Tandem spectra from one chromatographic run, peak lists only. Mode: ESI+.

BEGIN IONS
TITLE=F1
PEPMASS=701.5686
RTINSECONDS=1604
701.568 100
226.952 4
699.563 3
END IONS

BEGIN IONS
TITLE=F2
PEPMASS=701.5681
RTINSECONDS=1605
701.568 100
699.563 4
226.951 2
END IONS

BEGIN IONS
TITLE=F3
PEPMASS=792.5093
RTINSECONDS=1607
758.514 100
759.016 88
759.518 40
760.019 15
735.559 5
723.494 5
723.999 3
END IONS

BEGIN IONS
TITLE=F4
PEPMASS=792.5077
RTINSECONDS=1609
758.515 100
759.017 79
759.518 45
760.019 13
760.522 4
735.562 3
END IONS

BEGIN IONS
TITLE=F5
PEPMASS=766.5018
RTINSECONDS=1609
766.502 100
736.502 7
309.279 4
764.523 3
737.001 3
764.190 3
764.861 3
764.647 2
END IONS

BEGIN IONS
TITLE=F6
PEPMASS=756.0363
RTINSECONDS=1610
309.279 100
310.282 22
756.034 9
69.070 4
311.284 3
95.086 3
83.086 3
699.563 3
END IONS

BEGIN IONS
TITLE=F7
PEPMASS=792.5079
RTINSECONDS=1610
758.513 100
759.015 91
759.517 42
760.017 13
760.517 4
END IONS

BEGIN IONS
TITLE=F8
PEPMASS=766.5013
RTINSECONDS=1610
766.501 100
736.502 4
309.279 3
764.523 2
764.857 2
END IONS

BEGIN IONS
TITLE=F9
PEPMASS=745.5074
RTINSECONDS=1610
745.505 100
309.279 4
691.595 2
283.263 2
743.509 2
70.065 1
END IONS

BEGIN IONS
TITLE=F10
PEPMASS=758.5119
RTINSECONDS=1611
758.514 100
309.279 7
310.282 2
703.598 1
96.081 1
END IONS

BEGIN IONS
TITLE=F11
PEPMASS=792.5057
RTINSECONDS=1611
758.514 100
759.016 88
759.517 42
760.020 14
760.521 4
END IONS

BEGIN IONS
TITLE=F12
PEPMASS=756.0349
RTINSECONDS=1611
309.279 100
310.282 23
756.035 7
83.085 3
END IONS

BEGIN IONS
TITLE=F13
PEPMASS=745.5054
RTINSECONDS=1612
745.506 100
309.279 4
283.262 2
691.596 2
743.509 1
END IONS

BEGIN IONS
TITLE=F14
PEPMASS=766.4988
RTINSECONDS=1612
766.502 100
736.501 4
309.280 3
764.526 1
END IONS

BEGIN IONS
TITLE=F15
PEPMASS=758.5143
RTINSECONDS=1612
758.513 100
309.279 8
310.282 2
703.597 1
96.081 1
271.152 1
END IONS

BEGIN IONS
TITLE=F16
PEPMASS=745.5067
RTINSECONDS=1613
745.506 100
283.262 3
309.280 3
691.599 2
284.266 1
END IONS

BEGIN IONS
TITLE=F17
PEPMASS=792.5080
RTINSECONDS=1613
758.514 100
759.016 89
759.517 41
760.019 15
END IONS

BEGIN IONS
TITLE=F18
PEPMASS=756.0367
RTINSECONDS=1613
309.279 100
310.282 20
756.035 7
271.152 4
69.070 4
95.086 4
83.085 3
END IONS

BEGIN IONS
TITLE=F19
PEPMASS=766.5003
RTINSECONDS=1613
766.501 100
736.501 4
309.279 3
764.525 2
764.188 1
END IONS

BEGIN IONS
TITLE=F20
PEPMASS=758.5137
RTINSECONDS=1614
758.515 100
309.279 8
310.282 2
703.597 1
96.081 1
END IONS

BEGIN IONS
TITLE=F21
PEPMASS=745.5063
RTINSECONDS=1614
745.506 100
309.279 3
283.263 2
310.283 1
691.596 1
284.268 1
END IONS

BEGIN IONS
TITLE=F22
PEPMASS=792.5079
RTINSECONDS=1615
758.513 100
759.016 86
759.517 43
760.019 15
760.520 4
END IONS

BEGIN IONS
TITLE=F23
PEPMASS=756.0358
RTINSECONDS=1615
309.279 100
310.282 19
756.035 7
95.085 4
69.070 3
END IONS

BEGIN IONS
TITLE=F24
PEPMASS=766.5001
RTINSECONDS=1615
766.501 100
309.278 3
736.500 3
764.525 1
END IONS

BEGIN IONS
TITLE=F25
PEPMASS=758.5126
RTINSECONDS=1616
758.514 100
309.279 7
310.282 2
703.596 1
END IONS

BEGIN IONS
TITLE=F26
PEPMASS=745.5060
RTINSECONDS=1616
745.506 100
283.263 3
309.279 2
691.594 1
310.281 1
284.266 1
END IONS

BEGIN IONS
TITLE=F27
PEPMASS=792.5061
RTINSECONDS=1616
758.513 100
759.016 90
759.516 46
760.018 15
760.519 4
END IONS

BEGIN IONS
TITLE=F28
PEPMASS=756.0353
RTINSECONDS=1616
309.279 100
310.282 21
756.036 8
753.996 5
69.070 4
753.493 4
83.085 4
754.499 4
95.086 3
END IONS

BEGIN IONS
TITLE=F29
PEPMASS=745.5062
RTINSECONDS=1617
745.506 100
283.263 3
309.279 3
284.267 1
310.282 1
691.592 1
END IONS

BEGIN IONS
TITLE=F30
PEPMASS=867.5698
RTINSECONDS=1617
867.571 100
745.505 5
758.512 4
664.452 4
759.517 4
746.007 3
END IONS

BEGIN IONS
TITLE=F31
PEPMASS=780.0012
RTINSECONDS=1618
745.507 100
746.009 85
746.510 44
747.013 13
721.545 6
725.578 6
747.515 5
309.279 5
719.619 4
777.662 4
465.308 4
265.963 3
END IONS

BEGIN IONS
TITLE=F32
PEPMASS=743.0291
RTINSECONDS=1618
283.263 100
309.279 86
284.268 25
310.282 24
743.029 13
265.963 7
95.085 7
END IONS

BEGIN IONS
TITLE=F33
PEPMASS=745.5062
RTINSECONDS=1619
745.507 100
283.263 3
309.279 3
310.283 1
691.598 1
284.267 1
END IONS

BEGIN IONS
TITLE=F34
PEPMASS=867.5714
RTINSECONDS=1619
867.571 100
309.278 5
745.503 3
746.008 3
307.262 3
664.455 2
END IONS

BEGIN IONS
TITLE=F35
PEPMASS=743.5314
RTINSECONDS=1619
283.263 100
309.279 85
284.266 22
310.283 15
743.529 13
265.962 12
271.151 7
95.085 7
END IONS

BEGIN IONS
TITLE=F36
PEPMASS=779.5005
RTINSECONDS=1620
745.507 100
746.009 96
746.511 48
747.012 18
718.614 9
721.545 9
777.663 8
725.576 7
465.305 6
719.619 6
777.618 5
722.548 5
747.511 5
END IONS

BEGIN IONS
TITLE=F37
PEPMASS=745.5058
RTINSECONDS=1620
745.506 100
283.264 4
309.279 2
310.281 1
691.594 1
284.268 1
END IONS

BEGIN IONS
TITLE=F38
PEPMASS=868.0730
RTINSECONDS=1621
868.074 100
745.505 2
664.457 2
END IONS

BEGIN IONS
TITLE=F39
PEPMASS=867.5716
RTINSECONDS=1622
867.572 100
309.279 3
664.456 2
END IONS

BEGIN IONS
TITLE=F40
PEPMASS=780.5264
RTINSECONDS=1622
780.528 100
745.505 28
746.008 27
746.509 12
725.578 5
721.546 5
747.008 4
309.279 3
129.988 3
265.963 2
END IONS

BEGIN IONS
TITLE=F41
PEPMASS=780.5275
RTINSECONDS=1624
780.527 100
745.506 7
746.008 7
746.511 3
309.278 3
465.308 2
725.579 2
265.962 2
747.011 1
721.544 1
722.549 1
END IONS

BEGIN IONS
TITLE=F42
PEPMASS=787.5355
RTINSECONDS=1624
787.535 100
785.628 6
721.544 5
309.278 5
END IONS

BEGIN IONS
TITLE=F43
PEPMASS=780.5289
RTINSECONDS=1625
780.526 100
309.278 4
746.008 2
725.576 2
745.506 1
310.281 1
721.545 1
778.045 1
722.548 1
END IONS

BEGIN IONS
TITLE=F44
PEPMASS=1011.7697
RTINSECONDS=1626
1011.765 100
1009.753 5
END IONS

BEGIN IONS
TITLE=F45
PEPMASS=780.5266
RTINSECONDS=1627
780.527 100
309.279 5
310.282 1
725.578 1
778.552 1
721.544 1
745.507 1
129.987 1
END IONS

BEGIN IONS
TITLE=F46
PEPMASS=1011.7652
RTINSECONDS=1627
1011.766 100
END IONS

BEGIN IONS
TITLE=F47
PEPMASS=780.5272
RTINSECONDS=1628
780.527 100
309.279 5
310.283 1
778.550 1
725.577 1
END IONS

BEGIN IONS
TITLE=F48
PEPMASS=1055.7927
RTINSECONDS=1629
1055.793 100
773.540 3
END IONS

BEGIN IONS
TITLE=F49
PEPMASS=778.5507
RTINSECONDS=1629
309.279 100
310.282 26
776.659 12
778.553 12
718.618 11
70.065 5
95.085 5
271.151 4
717.611 4
110.097 4
721.549 4
719.617 4
129.987 4
END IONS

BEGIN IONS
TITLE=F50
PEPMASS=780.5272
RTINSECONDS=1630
780.528 100
309.279 5
310.282 2
778.051 1
END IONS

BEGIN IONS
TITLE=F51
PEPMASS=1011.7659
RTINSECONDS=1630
1011.766 100
729.508 2
END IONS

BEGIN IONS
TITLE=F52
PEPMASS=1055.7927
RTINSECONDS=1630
1055.793 100
773.537 3
781.023 3
END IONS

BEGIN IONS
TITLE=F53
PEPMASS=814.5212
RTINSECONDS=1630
780.528 100
781.030 93
781.531 46
782.032 16
782.531 4
END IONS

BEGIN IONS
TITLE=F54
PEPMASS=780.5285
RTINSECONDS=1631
780.527 100
309.279 6
310.282 1
778.552 1
END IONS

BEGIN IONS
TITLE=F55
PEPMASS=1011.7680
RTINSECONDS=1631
1011.766 100
729.509 2
727.498 1
END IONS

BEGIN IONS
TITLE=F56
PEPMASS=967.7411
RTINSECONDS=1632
967.740 100
780.527 5
781.027 4
781.531 3
END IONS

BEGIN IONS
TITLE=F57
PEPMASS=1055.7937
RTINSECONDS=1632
1055.793 100
773.535 3
781.028 3
781.531 2
780.526 2
END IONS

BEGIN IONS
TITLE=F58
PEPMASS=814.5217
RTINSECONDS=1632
780.526 100
781.028 92
781.530 45
782.032 14
782.533 6
END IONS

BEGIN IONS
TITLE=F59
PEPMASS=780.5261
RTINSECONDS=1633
780.527 100
309.279 6
310.282 2
778.050 1
END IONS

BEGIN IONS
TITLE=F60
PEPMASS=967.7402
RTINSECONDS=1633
967.741 100
780.526 4
781.032 3
781.530 2
965.724 1
END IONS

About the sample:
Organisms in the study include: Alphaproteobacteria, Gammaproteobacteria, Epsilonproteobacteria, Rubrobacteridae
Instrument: maXis
Study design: Sixty difficult-to-grow marine and terrestrial bacterial strains from four phyla were cultivated and their intracellular metabolomes profiled by LC-MS/MS. The aim was to compare metabolic potential across strains and phyla and pre-select promising producers of novel natural products. The design has one extract per strain and no treatment groups.
Sample: material: bacterial cells; method: C18 reversed phase, positive ESI, maXis QToF; extract: acetone extract of biomass
Study: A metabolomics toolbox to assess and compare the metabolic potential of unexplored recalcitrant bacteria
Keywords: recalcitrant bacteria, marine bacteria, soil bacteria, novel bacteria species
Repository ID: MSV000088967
